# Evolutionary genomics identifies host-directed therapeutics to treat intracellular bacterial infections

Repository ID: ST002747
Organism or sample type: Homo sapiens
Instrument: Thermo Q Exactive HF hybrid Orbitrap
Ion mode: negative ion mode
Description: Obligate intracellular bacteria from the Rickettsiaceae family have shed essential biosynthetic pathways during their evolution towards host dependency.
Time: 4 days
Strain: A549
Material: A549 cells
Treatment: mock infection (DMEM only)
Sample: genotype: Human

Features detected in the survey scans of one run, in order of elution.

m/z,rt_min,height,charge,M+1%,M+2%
294.0694,8.61,1.1e5,-,-,-
354.0725,8.62,7.6e5,1,9,-
292.0723,8.62,3.1e5,-,-,-
475.1833,8.62,1.2e5,-,-,-
242.0799,8.63,1.0e6,1,7,-
370.0884,8.63,2.0e5,-,-,-
150.1289,8.63,1.7e5,-,-,-
133.0201,8.63,1.1e5,-,-,-
343.9948,8.64,5.2e5,1,13,-
153.0003,8.64,3.1e5,-,-,-
91.0057,8.64,1.8e5,-,-,-
207.0445,8.64,1.5e5,-,-,-
241.0115,8.64,1.4e5,-,-,-
166.0437,8.64,1.1e5,-,-,-
133.0435,8.64,2.0e5,-,-,-
361.1380,8.64,1.7e5,-,-,-
364.1570,8.64,1.2e5,-,-,-
223.9940,8.64,1.2e5,-,-,-
277.1176,8.64,1.2e5,-,-,-
577.1650,8.65,2.3e5,1,23,-
172.0225,8.65,1.7e5,-,-,-
91.0201,8.66,2.8e5,-,-,-
91.0001,8.66,1.0e5,-,-,-
110.0246,8.66,8.1e5,1,6,-
80.0160,8.66,5.4e5,-,-,-
243.0985,8.66,5.2e5,-,-,-
80.0175,8.66,4.6e5,-,-,-
440.0211,8.66,4.3e5,-,-,-
216.0511,8.66,2.8e5,-,-,-
106.0478,8.66,2.0e5,-,-,-
196.0614,8.66,1.9e5,-,-,-
175.0414,8.66,1.9e5,-,-,-
170.9909,8.66,1.9e5,-,-,-
284.0412,8.66,1.7e5,-,-,-
228.0989,8.66,1.6e5,-,-,-
462.0035,8.66,1.4e5,-,-,-
242.1146,8.66,1.3e5,-,-,-
111.0086,8.66,1.3e5,-,-,-
410.0316,8.66,1.2e5,-,-,-
172.0614,8.66,1.2e5,-,-,-
202.9973,8.66,1.0e5,-,-,-
663.1143,8.67,5.2e5,1,17,-
217.0829,8.67,4.6e5,-,-,-
286.1884,8.67,3.8e5,1,17,-
414.9848,8.67,3.3e5,-,-,-
506.0548,8.67,1.3e5,-,-,-
142.9749,8.67,1.2e5,-,-,-
192.9543,8.67,1.0e5,-,-,-
78.9590,8.69,7.1e5,-,-,-
189.0880,8.69,4.5e5,-,-,-
419.9873,8.69,3.4e5,-,-,-
115.9206,8.69,2.0e5,-,-,-
122.5154,8.69,2.0e5,-,-,-
122.5182,8.69,1.5e5,-,-,-
432.0546,8.69,1.4e5,-,-,-
368.9792,8.69,1.4e5,-,-,-
534.0245,8.69,1.2e5,-,-,-
231.9955,8.69,1.1e5,-,-,-
126.9049,8.71,8.5e5,-,-,-
508.0712,8.71,3.2e5,1,21,-
90.9878,8.71,2.8e5,-,-,-
267.1462,8.71,1.9e5,-,-,-
231.8671,8.71,1.0e5,-,-,-
196.9760,8.71,5.7e5,-,-,-
512.0425,8.71,4.0e5,-,-,-
263.9132,8.71,3.7e5,1,15,-
660.0590,8.71,2.4e5,-,-,-
309.9187,8.71,2.0e5,-,-,-
164.9569,8.71,1.8e5,-,-,-
610.0195,8.71,1.6e5,-,-,-
282.9836,8.72,5.6e5,-,-,-
268.9160,8.72,5.0e5,-,-,-
236.9780,8.72,3.6e5,-,-,-
113.0356,8.72,2.3e5,-,-,-
682.0411,8.72,1.7e5,1,21,-
323.0264,8.72,1.6e5,-,-,-
305.0277,8.72,1.2e5,-,-,-
94.9950,8.73,1.1e6,-,-,-
460.0549,8.73,2.6e5,-,-,-
114.0195,8.73,1.7e5,-,-,-
231.9863,8.73,1.7e5,-,-,-
199.0336,8.73,1.5e5,-,-,-
229.0229,8.73,1.3e5,-,-,-
301.0441,8.73,1.2e5,-,-,-
258.1822,8.74,1.9e5,-,-,-
530.9688,8.74,1.2e5,-,-,-
341.0445,8.75,2.2e5,-,-,-
335.0385,8.75,1.8e5,-,-,-
383.1142,8.76,7.4e5,-,-,-
130.0478,8.76,3.4e5,-,-,-
553.1123,8.76,2.7e5,-,-,-
217.0520,8.76,1.3e5,-,-,-
321.1184,8.76,1.0e5,-,-,-
105.0748,8.76,1.0e6,-,-,-
245.9709,8.76,2.2e5,-,-,-
147.0429,8.77,3.8e5,-,-,-
129.0386,8.77,2.4e5,-,-,-
296.1178,8.77,2.2e5,-,-,-
129.0192,8.77,1.2e5,-,-,-
147.0298,8.77,1.2e5,-,-,-
